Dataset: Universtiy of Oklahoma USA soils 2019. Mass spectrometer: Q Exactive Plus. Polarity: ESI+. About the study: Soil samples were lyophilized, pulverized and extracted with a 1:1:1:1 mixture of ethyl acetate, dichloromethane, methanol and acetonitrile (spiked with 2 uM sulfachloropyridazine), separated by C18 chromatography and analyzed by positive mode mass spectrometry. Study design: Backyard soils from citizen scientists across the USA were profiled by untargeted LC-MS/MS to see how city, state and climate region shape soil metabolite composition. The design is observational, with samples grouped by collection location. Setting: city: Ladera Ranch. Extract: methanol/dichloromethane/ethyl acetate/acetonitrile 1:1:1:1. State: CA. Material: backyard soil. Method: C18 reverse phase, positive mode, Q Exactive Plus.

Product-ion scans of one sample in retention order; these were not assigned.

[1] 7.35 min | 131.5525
+++ >40%	86.097
++ 10-40%	99.003, 122.019
+ <10%	69.070

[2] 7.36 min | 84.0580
+++ >40%	56.050, 84.056

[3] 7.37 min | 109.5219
+++ >40%	87.004
++ 10-40%	96.010
+ <10%	69.045, 72.938, 77.999, 86.007

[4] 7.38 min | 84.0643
+++ >40%	56.050

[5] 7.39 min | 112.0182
+++ >40%	89.002, 98.008
++ 10-40%	56.966, 77.013
+ <10%	68.008, 79.997, 83.086, 100.011, 101.009, 112.018

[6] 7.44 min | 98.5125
+++ >40%	56.965
++ 10-40%	57.045
+ <10%	70.066

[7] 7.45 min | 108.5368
+++ >40%	86.007
++ 10-40%	67.055, 68.050
+ <10%	93.875

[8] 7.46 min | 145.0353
+++ >40%	62.930, 121.966, 122.019
++ 10-40%	103.956, 145.035
+ <10%	97.008

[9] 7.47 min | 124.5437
+++ >40%	83.061
++ 10-40%	84.045, 84.056, 107.061

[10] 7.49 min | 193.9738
+++ >40%	135.044
++ 10-40%	58.066, 107.049

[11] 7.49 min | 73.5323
+++ >40%	56.050
++ 10-40%	52.752, 57.034, 57.070, 71.893

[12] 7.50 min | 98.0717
+++ >40%	56.965, 98.072
+ <10%	57.045

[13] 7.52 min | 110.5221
+++ >40%	87.004
++ 10-40%	77.999, 88.005, 96.010, 97.010
+ <10%	56.966, 69.045, 72.938, 88.023, 99.014

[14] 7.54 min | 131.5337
+++ >40%	86.097
++ 10-40%	99.004, 122.019

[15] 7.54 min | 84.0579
+++ >40%	56.050, 84.056

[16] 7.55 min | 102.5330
+++ >40%	56.965
++ 10-40%	70.013, 79.018, 88.023

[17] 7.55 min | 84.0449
+++ >40%	84.045
++ 10-40%	56.050

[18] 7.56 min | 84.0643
+++ >40%	56.050
+ <10%	57.071

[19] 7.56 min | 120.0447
+++ >40%	102.092
+ <10%	74.061, 103.054, 110.975, 120.044

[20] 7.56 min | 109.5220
+++ >40%	87.004
++ 10-40%	77.999, 96.010
+ <10%	69.045, 72.938, 98.014

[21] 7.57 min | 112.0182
+++ >40%	89.002, 98.008
++ 10-40%	56.966, 77.013, 112.018
+ <10%	68.008, 70.066, 71.921, 79.997, 88.005

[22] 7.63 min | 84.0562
+++ >40%	56.050, 84.056

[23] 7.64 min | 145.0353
+++ >40%	62.930, 121.966
++ 10-40%	103.956, 122.019, 145.035

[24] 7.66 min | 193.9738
+++ >40%	135.044
++ 10-40%	58.066, 107.049

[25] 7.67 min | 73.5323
+++ >40%	56.050
++ 10-40%	57.034, 60.192, 61.106, 71.891

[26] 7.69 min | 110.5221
+++ >40%	87.004
++ 10-40%	77.999, 88.005, 96.010, 97.010
+ <10%	69.045, 72.938, 88.023, 99.014

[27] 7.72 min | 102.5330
+++ >40%	56.965
++ 10-40%	79.018, 88.024
+ <10%	70.013

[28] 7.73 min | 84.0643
+++ >40%	56.050

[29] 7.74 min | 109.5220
+++ >40%	87.004
++ 10-40%	77.999, 96.010
+ <10%	69.045, 72.938, 98.014

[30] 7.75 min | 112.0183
+++ >40%	89.002, 98.008
++ 10-40%	112.018
+ <10%	84.081, 88.005, 95.024, 97.010

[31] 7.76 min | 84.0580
+++ >40%	56.050, 84.056
+ <10%	73.030

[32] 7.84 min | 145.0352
+++ >40%	62.930, 121.966
++ 10-40%	103.956, 122.019

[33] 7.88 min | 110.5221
+++ >40%	87.004, 88.005
++ 10-40%	69.045, 77.999, 96.010, 97.010
+ <10%	72.938, 90.948, 93.045, 99.014

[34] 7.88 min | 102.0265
+++ >40%	56.966, 79.018
++ 10-40%	70.013, 88.024

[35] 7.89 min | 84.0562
+++ >40%	56.050, 84.056

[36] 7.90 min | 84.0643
+++ >40%	56.050

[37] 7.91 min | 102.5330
+++ >40%	56.965
++ 10-40%	70.013, 79.018, 88.024

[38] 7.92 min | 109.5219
+++ >40%	87.004
++ 10-40%	77.999, 96.010
+ <10%	69.045, 72.938, 98.014

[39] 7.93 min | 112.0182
+++ >40%	89.002, 98.008
++ 10-40%	112.018
+ <10%	101.011

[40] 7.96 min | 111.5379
+++ >40%	88.005, 89.002, 97.010, 98.008
+ <10%	52.015

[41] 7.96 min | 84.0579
+++ >40%	56.050, 84.056
+ <10%	58.903

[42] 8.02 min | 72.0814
+++ >40%	72.081
++ 10-40%	55.055, 57.058
+ <10%	53.039, 55.018, 57.107, 65.489, 67.877

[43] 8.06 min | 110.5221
+++ >40%	87.004, 88.005, 97.010
++ 10-40%	69.045, 77.999, 96.010
+ <10%	72.938, 78.999, 90.948, 99.014

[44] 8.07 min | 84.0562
+++ >40%	56.050, 84.056

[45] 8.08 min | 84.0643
+++ >40%	56.050
+ <10%	63.983

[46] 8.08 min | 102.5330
+++ >40%	56.965
++ 10-40%	79.018, 88.023
+ <10%	70.013

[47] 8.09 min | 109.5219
+++ >40%	87.004
++ 10-40%	77.999, 96.010, 98.014
+ <10%	69.045, 72.938

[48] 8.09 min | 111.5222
+++ >40%	88.005, 89.002, 97.010
++ 10-40%	98.008
+ <10%	70.066

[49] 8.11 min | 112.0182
+++ >40%	89.002, 98.008
++ 10-40%	112.018
+ <10%	79.997

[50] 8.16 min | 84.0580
+++ >40%	56.050, 84.056

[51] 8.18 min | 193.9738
+++ >40%	135.044
++ 10-40%	58.066, 107.049

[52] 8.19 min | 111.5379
+++ >40%	88.005, 89.002, 97.010, 98.008
+ <10%	70.066

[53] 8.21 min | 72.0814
+++ >40%	72.081
++ 10-40%	55.055, 57.058
+ <10%	55.018, 56.050

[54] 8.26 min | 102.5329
+++ >40%	56.966, 79.018
++ 10-40%	88.024
+ <10%	70.013

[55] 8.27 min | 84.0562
+++ >40%	56.050, 84.056

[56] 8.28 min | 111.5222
+++ >40%	88.005, 89.002, 97.010
++ 10-40%	98.008
+ <10%	70.066, 78.999

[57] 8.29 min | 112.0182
+++ >40%	89.002, 98.008
++ 10-40%	112.018
+ <10%	88.005

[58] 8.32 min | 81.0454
+++ >40%	54.035, 81.045
++ 10-40%	79.055
+ <10%	51.972

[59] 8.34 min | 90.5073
+++ >40%	72.081
+ <10%	69.058, 73.029

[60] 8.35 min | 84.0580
+++ >40%	56.050, 84.056
+ <10%	68.909

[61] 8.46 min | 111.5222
+++ >40%	88.005, 89.002, 97.010
++ 10-40%	98.008
+ <10%	70.066, 78.999, 100.011, 106.015

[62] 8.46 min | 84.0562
+++ >40%	56.050, 84.056

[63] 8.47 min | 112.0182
+++ >40%	89.002, 98.008
++ 10-40%	112.018
+ <10%	70.066, 79.997, 88.005

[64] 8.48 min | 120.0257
+++ >40%	102.092
+ <10%	50.977

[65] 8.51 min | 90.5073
+++ >40%	72.081
+ <10%	68.914

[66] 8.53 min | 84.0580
+++ >40%	56.050, 84.056
+ <10%	57.054, 64.953, 69.036

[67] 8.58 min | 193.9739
+++ >40%	135.044
++ 10-40%	58.066, 107.049

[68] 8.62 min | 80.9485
+++ >40%	54.035
++ 10-40%	79.055, 80.948
+ <10%	73.033

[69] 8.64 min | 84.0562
+++ >40%	56.050, 84.056
++ 10-40%	57.054
+ <10%	66.968, 76.091

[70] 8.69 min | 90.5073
+++ >40%	72.081
+ <10%	51.308

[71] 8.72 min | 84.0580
+++ >40%	56.050, 84.056
+ <10%	57.053, 64.096

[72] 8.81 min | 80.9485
+++ >40%	54.035
++ 10-40%	79.055, 80.948
+ <10%	54.076, 66.007

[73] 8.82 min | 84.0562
+++ >40%	84.056
++ 10-40%	56.050
+ <10%	50.925, 57.054, 66.973

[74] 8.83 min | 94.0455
+++ >40%	71.030
+ <10%	56.052, 62.025, 65.053, 67.023, 80.035, 82.866

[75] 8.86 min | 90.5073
+++ >40%	72.081
+ <10%	67.043, 70.066

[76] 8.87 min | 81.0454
+++ >40%	54.035, 81.045
+ <10%	79.055

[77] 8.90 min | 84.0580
+++ >40%	84.056
++ 10-40%	56.050, 57.054

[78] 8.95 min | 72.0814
+++ >40%	72.081
++ 10-40%	55.055, 57.058
+ <10%	55.019

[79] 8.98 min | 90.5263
+++ >40%	72.081
+ <10%	62.217, 71.599, 78.083

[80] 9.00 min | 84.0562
+++ >40%	56.050, 84.056
++ 10-40%	57.054

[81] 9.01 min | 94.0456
+++ >40%	71.030
++ 10-40%	72.009, 80.035
+ <10%	57.089

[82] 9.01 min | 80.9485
+++ >40%	54.035
++ 10-40%	79.055, 80.948

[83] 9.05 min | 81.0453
+++ >40%	54.035, 81.045

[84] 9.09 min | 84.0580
+++ >40%	56.050, 57.054, 84.056

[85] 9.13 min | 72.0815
+++ >40%	72.081
++ 10-40%	55.055
+ <10%	55.019, 57.058

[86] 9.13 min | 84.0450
+++ >40%	56.050, 57.054, 84.045

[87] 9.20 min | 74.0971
+++ >40%	74.097
++ 10-40%	56.050
+ <10%	57.034, 57.071

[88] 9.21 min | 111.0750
+++ >40%	88.005, 97.010
++ 10-40%	70.066
+ <10%	78.999, 111.075

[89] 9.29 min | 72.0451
+++ >40%	55.055, 72.045
++ 10-40%	57.058
+ <10%	55.019

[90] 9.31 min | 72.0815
+++ >40%	72.081
++ 10-40%	55.055
+ <10%	55.019, 57.058

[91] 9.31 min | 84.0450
+++ >40%	56.050, 57.054, 84.045

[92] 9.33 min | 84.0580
+++ >40%	56.050, 57.054, 84.056

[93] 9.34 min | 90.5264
+++ >40%	72.081
+ <10%	55.055, 65.039

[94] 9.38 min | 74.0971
+++ >40%	74.097
++ 10-40%	56.050
+ <10%	57.034, 57.071

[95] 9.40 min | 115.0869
+++ >40%	56.050, 59.037, 73.077
++ 10-40%	72.081, 82.053, 97.076, 115.087
+ <10%	59.061, 69.070, 70.066

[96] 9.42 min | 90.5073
+++ >40%	72.081
+ <10%	58.888, 72.045

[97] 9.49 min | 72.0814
+++ >40%	72.081
++ 10-40%	55.055
+ <10%	55.019, 56.050, 57.058

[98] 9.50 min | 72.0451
+++ >40%	55.055, 72.045
++ 10-40%	55.019, 57.058
+ <10%	54.035, 56.050

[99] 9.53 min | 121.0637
+++ >40%	81.045, 121.064
+ <10%	80.050, 106.040

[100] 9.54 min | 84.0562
+++ >40%	56.050, 57.054, 84.056

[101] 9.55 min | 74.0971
+++ >40%	74.097
++ 10-40%	56.050
+ <10%	57.034, 57.070

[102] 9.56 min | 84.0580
+++ >40%	56.050, 57.054, 84.056

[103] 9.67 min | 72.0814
+++ >40%	72.081
++ 10-40%	55.055
+ <10%	53.039, 54.035, 55.019, 56.050, 57.058

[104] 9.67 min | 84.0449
+++ >40%	56.050, 57.054, 84.045

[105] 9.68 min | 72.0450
+++ >40%	55.055, 57.058, 72.045
++ 10-40%	55.019
+ <10%	53.039, 54.035, 56.050

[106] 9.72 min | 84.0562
+++ >40%	56.050, 57.054, 84.056

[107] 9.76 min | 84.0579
+++ >40%	56.050, 57.054, 84.056

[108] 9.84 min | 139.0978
+++ >40%	97.076, 139.098
++ 10-40%	56.050, 98.048, 98.072, 112.087, 121.076, 122.071
+ <10%	70.066, 81.045

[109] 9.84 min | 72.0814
+++ >40%	72.081
++ 10-40%	55.055, 57.058
+ <10%	53.039, 54.034, 55.019, 56.050, 70.065

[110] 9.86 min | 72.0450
+++ >40%	55.055, 72.045
++ 10-40%	55.019, 57.058
+ <10%	53.039, 54.035, 56.050, 70.066

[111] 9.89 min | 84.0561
+++ >40%	56.050, 57.054, 84.056

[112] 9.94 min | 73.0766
+++ >40%	56.050, 73.077

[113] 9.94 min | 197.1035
+++ >40%	110.072, 113.082, 137.082, 151.098, 155.092, 179.093, 197.102
++ 10-40%	84.081, 95.061, 112.087

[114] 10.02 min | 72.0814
+++ >40%	72.081
++ 10-40%	55.055, 57.058
+ <10%	54.035, 55.019, 56.050, 70.066

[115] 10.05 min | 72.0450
+++ >40%	55.055, 57.058, 72.045
++ 10-40%	55.019
+ <10%	53.039, 54.035, 56.050, 70.066

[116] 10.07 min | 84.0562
+++ >40%	56.050, 57.054, 84.056
+ <10%	67.055

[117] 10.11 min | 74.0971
+++ >40%	56.050, 74.097
+ <10%	57.034

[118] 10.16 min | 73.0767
+++ >40%	56.050, 73.077
